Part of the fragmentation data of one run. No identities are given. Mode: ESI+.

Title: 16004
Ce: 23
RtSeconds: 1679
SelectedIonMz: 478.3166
x: [449.1862, 466.4848, 191.2392, 354.3025]
ab: [1000, 989, 904, 895]

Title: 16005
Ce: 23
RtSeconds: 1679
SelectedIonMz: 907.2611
x: [740.9925, 331.1336, 655.9880, 885.7449, 290.7043, 373.7317, 177.0556, 177.1066]
ab: [1000, 972, 952, 874, 850, 815, 757, 736]

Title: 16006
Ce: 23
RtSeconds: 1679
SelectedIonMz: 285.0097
x: [70.6945, 67.2811, 51.2754, 56.8562, 213.3546, 96.1896, 107.2667, 60.5493, 223.9756, 128.6393, 53.2522, 59.4390]
ab: [1000, 968, 903, 888, 888, 882, 856, 851, 803, 774, 758, 725]

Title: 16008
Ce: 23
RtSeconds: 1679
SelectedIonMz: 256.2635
x: [256.2634, 202.0657]
ab: [1000, 5]

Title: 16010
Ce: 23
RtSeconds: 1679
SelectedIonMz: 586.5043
x: [203.0851, 187.3862, 258.0686, 396.4490, 80.1615, 153.4929, 63.3625, 159.5901]
ab: [1000, 202, 202, 196, 188, 188, 178, 172]

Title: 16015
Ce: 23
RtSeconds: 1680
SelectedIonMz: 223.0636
x: [223.0639, 68.0461, 176.0654]
ab: [1000, 180, 147]

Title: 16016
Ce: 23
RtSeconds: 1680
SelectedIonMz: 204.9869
x: [204.9866, 176.9203, 52.8994, 102.0128, 81.0113, 87.1216]
ab: [1000, 133, 130, 126, 126, 115]

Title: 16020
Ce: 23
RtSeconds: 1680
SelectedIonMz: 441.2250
x: [441.2245, 202.0656, 89.0653]
ab: [1000, 47, 29]

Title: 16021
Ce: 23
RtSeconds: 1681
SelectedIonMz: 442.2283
x: [442.2275, 276.7901, 220.7704, 53.0063, 86.9530]
ab: [1000, 107, 102, 97, 96]

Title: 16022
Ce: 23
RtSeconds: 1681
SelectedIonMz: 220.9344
x: [90.9767, 202.0656, 193.1222, 203.0702, 98.9684, 56.0194]
ab: [1000, 373, 315, 219, 205, 198]

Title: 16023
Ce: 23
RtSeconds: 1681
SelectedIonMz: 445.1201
x: [359.0288, 204.0078, 92.9263, 201.1247, 117.1214, 60.0846]
ab: [1000, 359, 351, 351, 340, 336]

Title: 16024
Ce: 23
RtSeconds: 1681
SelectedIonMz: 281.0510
x: [281.0514, 222.0090, 60.9240, 63.9531, 65.0874, 118.8438]
ab: [1000, 345, 313, 303, 294, 284]

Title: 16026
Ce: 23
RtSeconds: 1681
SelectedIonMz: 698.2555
x: [203.0849, 221.0844, 295.1028, 239.0952, 369.1216, 201.8338, 537.6559, 108.1291]
ab: [1000, 589, 433, 383, 358, 231, 211, 196]

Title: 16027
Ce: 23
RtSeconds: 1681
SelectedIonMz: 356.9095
x: [287.0064, 285.0112]
ab: [1000, 613]

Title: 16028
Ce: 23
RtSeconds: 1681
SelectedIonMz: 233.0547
x: [233.0544, 88.9782, 55.9330, 81.0916, 97.9069, 72.0370, 175.8610, 100.8606]
ab: [1000, 119, 112, 110, 100, 97, 97, 94]

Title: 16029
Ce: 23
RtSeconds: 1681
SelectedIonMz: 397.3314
x: [397.3310, 284.2786, 249.2956, 78.8811]
ab: [1000, 199, 165, 154]

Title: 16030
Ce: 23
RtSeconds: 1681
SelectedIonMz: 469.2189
x: [469.2209, 168.8342, 108.6313, 252.3461, 54.6256, 156.2602, 204.2674, 52.3364, 52.5105, 189.5482]
ab: [1000, 191, 189, 176, 173, 172, 163, 158, 158, 154]

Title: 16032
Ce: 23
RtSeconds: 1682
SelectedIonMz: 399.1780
x: [399.1776, 105.1275, 89.1188, 156.0728, 254.7641, 131.9225, 251.9547, 126.0884]
ab: [1000, 16, 15, 15, 15, 15, 14, 14]

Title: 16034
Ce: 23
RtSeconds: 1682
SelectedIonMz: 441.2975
x: [441.2975, 346.0693]
ab: [1000, 111]

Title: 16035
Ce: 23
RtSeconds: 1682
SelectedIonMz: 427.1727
x: [427.1724, 360.8947, 228.8395, 131.0731, 81.8992, 203.0146, 152.0103]
ab: [1000, 127, 123, 118, 115, 113, 101]

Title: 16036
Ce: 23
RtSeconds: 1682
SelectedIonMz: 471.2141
x: [471.2146, 114.8480, 443.8686, 414.2972, 138.1375, 207.7839, 265.3235, 98.8678, 115.0039, 311.1413]
ab: [1000, 297, 269, 248, 232, 221, 219, 215, 204, 188]

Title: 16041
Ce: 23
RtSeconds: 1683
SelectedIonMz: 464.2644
x: [246.2427, 191.8437, 73.9710, 138.9184, 66.9190]
ab: [1000, 977, 895, 858, 833]

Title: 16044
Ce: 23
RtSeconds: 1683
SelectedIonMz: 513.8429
x: [64.2911, 181.6864, 88.1163, 211.8533, 91.6462, 265.3780, 68.5071]
ab: [1000, 805, 794, 788, 781, 755, 744]

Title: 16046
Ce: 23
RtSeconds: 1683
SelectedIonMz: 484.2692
x: [484.2762, 148.9471, 183.2100, 241.0580]
ab: [1000, 418, 405, 368]

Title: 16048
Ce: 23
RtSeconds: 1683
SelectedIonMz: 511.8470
x: [119.8429, 343.9037, 167.0894, 277.1638, 492.9936, 499.2201, 322.1993, 233.0059]
ab: [1000, 989, 979, 963, 880, 874, 854, 813]

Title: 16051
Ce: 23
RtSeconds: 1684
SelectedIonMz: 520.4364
x: [100.0916, 73.9910, 378.1735, 62.0699, 76.9543, 62.9002, 74.9102]
ab: [1000, 976, 953, 917, 854, 850, 833]

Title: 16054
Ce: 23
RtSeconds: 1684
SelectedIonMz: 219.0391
x: [219.0389, 84.1189, 94.0539, 73.9000, 124.9959]
ab: [1000, 170, 151, 135, 133]

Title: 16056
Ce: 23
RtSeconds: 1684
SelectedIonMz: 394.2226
x: [88.9780, 210.1809, 147.8347, 167.1304, 92.1232, 79.8930]
ab: [1000, 896, 867, 857, 852, 759]

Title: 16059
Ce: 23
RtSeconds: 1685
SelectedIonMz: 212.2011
x: [212.2006, 117.8106, 156.2870, 55.4765, 56.1849, 50.3373]
ab: [1000, 201, 163, 151, 137, 135]

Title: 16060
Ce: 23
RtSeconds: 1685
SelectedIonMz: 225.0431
x: [225.0429, 53.6075, 81.4968, 70.8465, 59.7993, 64.4820, 96.7267, 109.3784, 58.6163, 52.4678]
ab: [1000, 570, 552, 537, 535, 535, 504, 500, 478, 472]

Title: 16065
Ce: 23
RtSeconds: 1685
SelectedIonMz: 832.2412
x: [355.0702, 299.0615, 429.0904, 281.0511, 221.0847, 415.0370, 239.0956, 359.0301, 748.5173, 503.1076, 677.4831, 149.0446, 106.9800]
ab: [1000, 321, 156, 144, 128, 126, 117, 100, 64, 63, 62, 61, 56]

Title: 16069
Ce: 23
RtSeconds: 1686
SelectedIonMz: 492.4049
x: [101.3944, 118.1976, 188.0307, 162.7016, 173.4180, 164.3494, 115.2929, 69.1441, 352.3246, 343.9344, 90.7288, 283.5027, 53.7844, 57.6853]
ab: [1000, 934, 869, 840, 837, 830, 816, 814, 812, 786, 772, 745, 740, 689]

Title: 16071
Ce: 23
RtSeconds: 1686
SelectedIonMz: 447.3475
x: [429.1442, 63.0598, 349.2007, 107.9001, 205.0444]
ab: [1000, 692, 688, 669, 597]

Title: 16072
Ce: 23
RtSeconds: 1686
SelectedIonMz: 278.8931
x: [149.0234, 152.1860, 192.7706, 69.0402]
ab: [1000, 487, 473, 451]

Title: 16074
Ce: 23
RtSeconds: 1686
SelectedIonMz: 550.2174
x: [88.9783, 268.7265, 140.0380, 383.2009, 131.0958]
ab: [1000, 763, 730, 709, 677]

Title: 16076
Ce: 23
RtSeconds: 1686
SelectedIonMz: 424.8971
x: [223.0568, 102.0494, 298.8502, 225.9767, 101.9431, 312.1821, 148.1082, 121.9726, 114.9711]
ab: [1000, 980, 980, 976, 953, 895, 887, 878, 849]

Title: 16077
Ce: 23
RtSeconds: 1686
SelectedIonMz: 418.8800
x: [56.1916, 88.9783, 193.4976, 87.9499, 358.3653, 60.2966, 92.5290, 64.4957, 402.5523]
ab: [1000, 990, 988, 976, 975, 933, 927, 850, 837]

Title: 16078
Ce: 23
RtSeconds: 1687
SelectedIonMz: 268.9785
x: [88.9782, 53.6592, 93.5015, 51.8342, 70.1485, 75.0459, 141.5909, 94.3664]
ab: [1000, 940, 823, 815, 798, 789, 750, 746]

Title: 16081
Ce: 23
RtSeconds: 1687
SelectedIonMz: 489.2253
x: [489.2260, 114.9807, 79.8901, 202.1629, 128.9901, 78.0353, 244.0992, 137.8262, 56.9161, 134.9331]
ab: [1000, 85, 73, 72, 71, 70, 70, 70, 68, 65]

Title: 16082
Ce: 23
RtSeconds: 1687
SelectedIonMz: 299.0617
x: [299.0633, 225.1277, 234.7958, 279.9039, 90.1235, 51.9053]
ab: [1000, 817, 767, 729, 676, 654]

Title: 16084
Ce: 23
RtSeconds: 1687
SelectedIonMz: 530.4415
x: [440.8939, 96.1277, 110.8630, 230.7361, 135.8421, 85.0038]
ab: [1000, 924, 923, 898, 777, 763]

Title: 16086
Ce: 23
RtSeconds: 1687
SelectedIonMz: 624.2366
x: [369.1233, 415.0338, 410.4804, 88.9781, 461.7896, 162.8618, 141.9792]
ab: [1000, 960, 836, 827, 824, 802, 748]

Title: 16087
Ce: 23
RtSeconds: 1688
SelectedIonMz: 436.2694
x: [363.6597, 81.0286, 300.2460, 159.0899, 300.6717, 105.1017, 110.9669]
ab: [1000, 964, 958, 943, 935, 857, 806]

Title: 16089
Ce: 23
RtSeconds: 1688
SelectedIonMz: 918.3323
x: [696.2490, 301.7854, 892.1111, 661.7103, 193.7875]
ab: [1000, 876, 852, 841, 763]

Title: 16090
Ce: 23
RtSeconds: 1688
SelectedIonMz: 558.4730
x: [200.9180, 387.4170, 552.3565, 117.1388, 357.7601, 305.3067, 102.0109, 186.0049, 408.6676, 149.1440, 216.1360]
ab: [1000, 991, 978, 970, 911, 898, 876, 871, 863, 839, 834]

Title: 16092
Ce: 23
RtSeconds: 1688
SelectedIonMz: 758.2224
x: [299.0617, 429.0891, 503.1072, 355.0700, 415.0361, 359.0281, 281.0511, 239.0956, 221.0845, 167.0557, 341.0182, 225.0429, 758.2224, 149.0451, 295.1041, 80.9479, 362.0581, 475.0054, 114.8459, 450.7963, 287.1483, 188.9343]
ab: [1000, 590, 519, 489, 430, 396, 289, 156, 124, 116, 91, 90, 79, 76, 48, 42, 41, 40, 40, 38, 36, 34]

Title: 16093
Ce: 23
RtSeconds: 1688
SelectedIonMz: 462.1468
x: [443.1581, 81.9570, 281.1495, 260.2165, 435.4156, 274.9250, 86.0828, 52.9997]
ab: [1000, 812, 811, 772, 766, 712, 696, 692]

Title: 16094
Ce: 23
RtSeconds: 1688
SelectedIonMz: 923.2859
x: [923.2855, 202.0885, 107.9670, 134.9075, 732.3475, 102.9468, 450.9532, 802.9282, 474.9641, 138.0458, 120.8395]
ab: [1000, 241, 153, 138, 134, 132, 131, 130, 124, 124, 117]

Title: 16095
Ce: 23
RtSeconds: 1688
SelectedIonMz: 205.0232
x: [205.0230, 202.0887, 88.9783, 54.9897, 126.1055, 112.0855]
ab: [1000, 276, 151, 144, 141, 133]

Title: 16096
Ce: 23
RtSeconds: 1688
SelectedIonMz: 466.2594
x: [212.0573, 240.0291, 120.1286, 301.0856, 164.9198, 68.9170, 72.9104]
ab: [1000, 985, 972, 919, 875, 828, 787]

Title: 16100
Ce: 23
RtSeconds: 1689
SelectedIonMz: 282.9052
x: [73.0053, 59.9744, 73.8985]
ab: [1000, 962, 826]

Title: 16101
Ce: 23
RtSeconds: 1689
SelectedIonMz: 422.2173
x: [88.2158, 109.7311, 190.2943, 415.6440, 83.9799, 80.2974, 116.0196, 107.1214, 201.4922, 73.3124, 81.5999]
ab: [1000, 970, 910, 909, 908, 906, 843, 834, 831, 810, 791]

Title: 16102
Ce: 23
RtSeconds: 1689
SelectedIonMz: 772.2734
x: [88.9781, 107.9668, 90.9767, 239.0954, 584.2970, 295.1033, 626.2396, 178.1158]
ab: [1000, 960, 914, 847, 770, 758, 687, 653]

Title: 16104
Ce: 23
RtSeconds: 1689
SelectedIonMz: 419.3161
x: [81.2501, 283.3102, 54.8000, 85.0511, 73.4194, 330.3971]
ab: [1000, 970, 893, 891, 854, 834]

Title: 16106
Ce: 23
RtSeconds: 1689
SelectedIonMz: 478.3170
x: [172.8319, 142.8488, 107.0889, 310.8813]
ab: [1000, 877, 787, 786]

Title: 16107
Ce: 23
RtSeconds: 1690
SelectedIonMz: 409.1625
x: [409.1624, 351.8494, 65.9935, 164.1040]
ab: [1000, 151, 150, 148]

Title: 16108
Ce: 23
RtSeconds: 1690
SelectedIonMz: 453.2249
x: [453.2248, 73.0196, 336.7871, 284.2889, 266.9359]
ab: [1000, 676, 663, 660, 638]

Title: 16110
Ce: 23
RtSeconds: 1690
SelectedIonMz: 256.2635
x: [256.2634]
ab: [1000]

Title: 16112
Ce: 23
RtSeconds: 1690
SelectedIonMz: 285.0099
x: [150.9726, 143.0712]
ab: [1000, 986]

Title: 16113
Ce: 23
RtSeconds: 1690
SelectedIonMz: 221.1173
x: [221.1167, 90.9767, 151.1473, 106.8553]
ab: [1000, 368, 107, 94]

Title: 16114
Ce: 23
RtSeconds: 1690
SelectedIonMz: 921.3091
x: [107.9670, 649.5581, 885.8907, 100.9686, 296.2672, 205.2043, 123.9775]
ab: [1000, 674, 671, 659, 649, 648, 639]

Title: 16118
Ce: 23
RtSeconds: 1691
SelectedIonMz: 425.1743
x: [425.1735, 52.0763, 369.4470, 177.2191, 275.0401, 50.0324]
ab: [1000, 395, 383, 378, 347, 323]

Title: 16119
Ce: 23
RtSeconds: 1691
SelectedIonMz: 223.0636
x: [223.0636, 152.1972, 52.9156, 76.0484]
ab: [1000, 148, 148, 142]

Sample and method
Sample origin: Homo sapiens
Acquired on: Thermo Orbitrap Exploris 240
Sample: treatment: mock infection; time: 24 hours post infection; strain: HFF-hTERT fibroblasts; material: cultured fibroblast cells; sample source: Primary human fibroblast cells (HFF); chromatography: Reversed phase; Phenomenex Kinetex C18 (100 x 2.1mm,2.6um)
Data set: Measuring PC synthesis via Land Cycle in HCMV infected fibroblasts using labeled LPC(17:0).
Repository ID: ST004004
